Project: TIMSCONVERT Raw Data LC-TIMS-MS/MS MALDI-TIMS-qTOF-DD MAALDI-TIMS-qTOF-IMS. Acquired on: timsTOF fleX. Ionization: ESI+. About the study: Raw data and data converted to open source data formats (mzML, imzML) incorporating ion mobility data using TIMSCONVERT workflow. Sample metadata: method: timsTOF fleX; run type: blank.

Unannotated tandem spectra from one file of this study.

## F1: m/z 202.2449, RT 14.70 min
MAIN PEAKS (15-100%): 202.2449,116.1439,117.1492,117.1424

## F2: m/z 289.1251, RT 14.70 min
MAIN PEAKS (15-100%): 289.1291,289.1264
OTHER PEAKS (0-15%): 98.0341,202.9556

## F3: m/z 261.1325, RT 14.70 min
MAIN PEAKS (15-100%): 261.1335,261.1386,261.1360,261.1309
OTHER PEAKS (0-15%): 260.8858,261.2433,259.9194,261.0390

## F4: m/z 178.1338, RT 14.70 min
MAIN PEAKS (15-100%): 178.1340,178.1361,118.0661,161.1105
OTHER PEAKS (0-15%): 109.0797,106.0689,109.0781,118.0678,106.0673,108.0933

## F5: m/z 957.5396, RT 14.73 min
MAIN PEAKS (15-100%): 957.5386,326.8817,955.4811,955.5104,955.7204

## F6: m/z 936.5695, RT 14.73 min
MAIN PEAKS (15-100%): 105.0719,133.0888,936.5787,133.0870,936.5690,936.5642,105.0703,133.0851,936.5739,139.0778,106.0738,131.0711,147.0804,134.0934,131.0892,181.1033
OTHER PEAKS (0-15%): 134.0915,131.0855,225.1314,105.0735,163.0782,869.4714,223.1134,918.5308,934.4810,148.0844,934.5438,242.8542,523.0051,121.0675,665.4143,580.3497,269.1512,920.5579,934.5293,853.4698

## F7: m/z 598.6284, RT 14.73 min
MAIN PEAKS (15-100%): 598.6314,598.6353,598.6275,598.6237
OTHER PEAKS (0-15%): 270.3139,596.5994

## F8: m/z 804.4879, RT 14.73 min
MAIN PEAKS (15-100%): 804.4909,105.0719,133.0851,105.0735,105.0703,177.1147,133.0870,804.4819,804.4999,804.4865,105.0687,177.1168,804.4954,131.0892,681.3205,804.4775,757.2159,331.2130,309.0633,600.3609
OTHER PEAKS (0-15%): 270.1659,788.4626,166.1009,802.4484,544.2645,735.4581,801.5175,133.0487,309.0994

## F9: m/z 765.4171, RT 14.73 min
MAIN PEAKS (15-100%): 765.4219
OTHER PEAKS (0-15%): 762.4431,763.4951,676.4003,155.0725,609.3385

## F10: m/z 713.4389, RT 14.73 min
MAIN PEAKS (15-100%): 713.4391,454.2133,563.1088,508.1433,105.0719,697.4104,711.4608,697.4313,713.4433,577.3955,341.2123

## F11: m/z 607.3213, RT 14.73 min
MAIN PEAKS (15-100%): 607.3273,607.3235,607.3157
OTHER PEAKS (0-15%): 309.2800,574.3731,539.4016,109.1045,605.4167,523.2473,605.4440,197.0913,605.4012,471.3494,327.2533,605.3895,521.1564

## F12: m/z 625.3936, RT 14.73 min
MAIN PEAKS (15-100%): 625.3973,625.3895
OTHER PEAKS (0-15%): 229.1157,140.0449,112.0524,101.0597,468.7525,142.0606,623.3638,105.0735,215.1277,623.4269,294.2462,539.3539,341.9950,229.1396,414.2216

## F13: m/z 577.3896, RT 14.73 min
MAIN PEAKS (15-100%): 577.3955
OTHER PEAKS (0-15%): 559.3838,233.1952,575.3354,575.3658,335.0578,509.2054,147.0056,367.2469,256.1018

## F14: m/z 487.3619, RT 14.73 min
MAIN PEAKS (15-100%): 487.3645,487.3680,487.3610,487.3575,471.3289
OTHER PEAKS (0-15%): 471.3357,173.0561,133.0851,121.0658,352.2791,130.1626,471.3391,472.3346,421.2950,277.2218,448.0877

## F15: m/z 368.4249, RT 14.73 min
MAIN PEAKS (15-100%): 368.4259,368.4290,368.4229
OTHER PEAKS (0-15%): 215.2157

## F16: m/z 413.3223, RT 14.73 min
MAIN PEAKS (15-100%): 413.3279,413.3215,413.3247,372.2180
OTHER PEAKS (0-15%): 234.1204,366.3602,162.9833,271.1564,372.1754

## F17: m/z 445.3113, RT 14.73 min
MAIN PEAKS (15-100%): 445.3156
OTHER PEAKS (0-15%): 445.3123,348.9738,137.0983,172.1136,201.0847,373.2370

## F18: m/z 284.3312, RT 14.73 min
MAIN PEAKS (15-100%): 284.3340,284.3367,284.3313
OTHER PEAKS (0-15%): 284.3020

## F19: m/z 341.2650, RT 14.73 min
MAIN PEAKS (15-100%): 341.2677,341.2648
OTHER PEAKS (0-15%): 162.1351,301.1991,257.0966,123.1192,263.2368,116.0520,301.0839

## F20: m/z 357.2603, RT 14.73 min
MAIN PEAKS (15-100%): 357.2646,357.2616
OTHER PEAKS (0-15%): 95.0884,150.0930,257.1473,318.2144,313.2221

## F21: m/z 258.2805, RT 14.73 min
MAIN PEAKS (15-100%): 258.2812,240.2753
OTHER PEAKS (0-15%): 240.2704,240.2729

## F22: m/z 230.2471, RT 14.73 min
MAIN PEAKS (15-100%): 230.2485,230.2509,212.2425
OTHER PEAKS (0-15%): 212.2402

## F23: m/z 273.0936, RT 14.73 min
MAIN PEAKS (15-100%): 273.0959,197.1001,205.0457,273.0932,206.0062,186.9404

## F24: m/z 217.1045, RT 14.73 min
MAIN PEAKS (15-100%): 217.1069,217.1046,217.1000,217.1093
OTHER PEAKS (0-15%): 216.9487,217.0138

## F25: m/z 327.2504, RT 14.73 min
MAIN PEAKS (15-100%): 327.2533,327.2504,327.2476
OTHER PEAKS (0-15%): 326.2878,327.2819

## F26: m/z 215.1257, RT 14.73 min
MAIN PEAKS (15-100%): 215.1277,215.1253,156.0461,133.0797
OTHER PEAKS (0-15%): 128.0707,116.0605

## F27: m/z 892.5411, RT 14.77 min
MAIN PEAKS (15-100%): 105.0703,105.0719,892.5435,892.5482,892.5341,892.5388,133.0870,133.0888,892.5294,825.4636,133.0851,889.6282,105.0687,131.0892,892.5529,106.0933
OTHER PEAKS (0-15%): 106.0738,379.9098,133.0924,117.0979,150.1027,890.6372,149.1015,121.0658,369.1087,117.0928,175.0952,133.1216,855.4376,163.0761,870.5341,197.1223,226.9561,163.1145,225.1314,225.1337

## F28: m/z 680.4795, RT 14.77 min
MAIN PEAKS (15-100%): 663.4550,664.4648,663.4672,664.4567
OTHER PEAKS (0-15%): 633.4971,133.0870,607.3896,638.5345,665.4673,666.3481

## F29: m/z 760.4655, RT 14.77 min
MAIN PEAKS (15-100%): 105.0719,105.0703,760.4720,760.4633,760.4547,133.0870,106.0738,147.0823,760.4677,760.4590,225.1290,109.0682,105.0671,105.0687,197.1334,169.1021,725.4087,149.0996,135.0833,131.0747,693.4432,147.0286,743.4336,309.0688,149.0957,723.4097,105.0735,589.3381
OTHER PEAKS (0-15%): 758.4122,147.0842,705.3747,639.3814,743.4465,758.4688,129.0723,760.4764

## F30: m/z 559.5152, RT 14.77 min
MAIN PEAKS (15-100%): 559.5183
OTHER PEAKS (0-15%): 102.1285,102.0726

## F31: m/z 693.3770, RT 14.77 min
MAIN PEAKS (15-100%): 693.3766,693.3849,693.3724,693.3807,363.2905
OTHER PEAKS (0-15%): 155.0705,125.0591,113.0566,691.4181,171.0620,111.0460,691.3931,171.0641,156.0757,319.0607,539.0750,609.3424,610.3571,661.2507,155.1000,609.3463,97.0259,691.3474,691.4264,496.3398,640.5728,691.4388,626.3738,142.0606,628.8958,641.0208

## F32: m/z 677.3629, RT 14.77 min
MAIN PEAKS (15-100%): 677.3665,609.3424
OTHER PEAKS (0-15%): 352.8963,611.3491,609.3580,675.4553,610.3414,610.3492,142.0624,200.1021,140.0823,611.2827,101.0629,608.3325,666.5643,670.8347

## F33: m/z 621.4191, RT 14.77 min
MAIN PEAKS (15-100%): 621.4202,619.4442,603.4081
OTHER PEAKS (0-15%): 133.0870,435.1533,173.0769,121.0658,321.2492,604.4139,491.2901,360.2548,316.1852,487.1552,619.3223,586.3535

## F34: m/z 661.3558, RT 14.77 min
MAIN PEAKS (15-100%): 661.3604,661.3564,661.3645,661.3523,661.3483
OTHER PEAKS (0-15%): 491.1115,384.2528,659.3179,494.1630,659.3098,510.2401,614.1577,107.9685,659.3706,537.1102,578.4022,508.2253,659.2975,375.2241,527.0860

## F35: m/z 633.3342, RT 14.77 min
MAIN PEAKS (15-100%): 633.3420,633.3381,112.0474
OTHER PEAKS (0-15%): 186.0858,186.0922,213.1113,633.3341,199.0997,142.0662,631.4147,373.0996,600.3067,431.0982,156.0797

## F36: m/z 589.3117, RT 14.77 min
MAIN PEAKS (15-100%): 589.3113,589.3151,589.3074,127.0373,142.0606,140.0804,589.3189,315.1408,587.2645
OTHER PEAKS (0-15%): 142.0624,113.0583

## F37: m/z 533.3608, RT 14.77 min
MAIN PEAKS (15-100%): 533.3665
OTHER PEAKS (0-15%): 464.9147,531.2992

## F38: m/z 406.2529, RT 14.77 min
MAIN PEAKS (15-100%): 406.2551,406.2583,406.2520,196.1141
OTHER PEAKS (0-15%): 141.0697,196.1075,196.1163,118.0729,103.0552,179.0907,119.0917,181.0927,197.1179,103.0568,120.0923,120.0906,196.1185,155.0862,390.2296,119.0882,119.0865,390.2670,337.2191,389.8457

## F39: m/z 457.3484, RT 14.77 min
MAIN PEAKS (15-100%): 457.3542,457.3474,457.3508
OTHER PEAKS (0-15%): 315.1969,319.1906,102.0566,209.1161,203.0367,373.1729,383.2776,399.2497,403.2857,389.1378,209.1230,389.3248,400.2575,399.2875,299.1648,401.2635

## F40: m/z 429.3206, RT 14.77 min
MAIN PEAKS (15-100%): 429.3185,429.3217,429.3250
OTHER PEAKS (0-15%): 105.0703,284.2461,295.2174,344.2255,390.1827,345.2407,379.1155
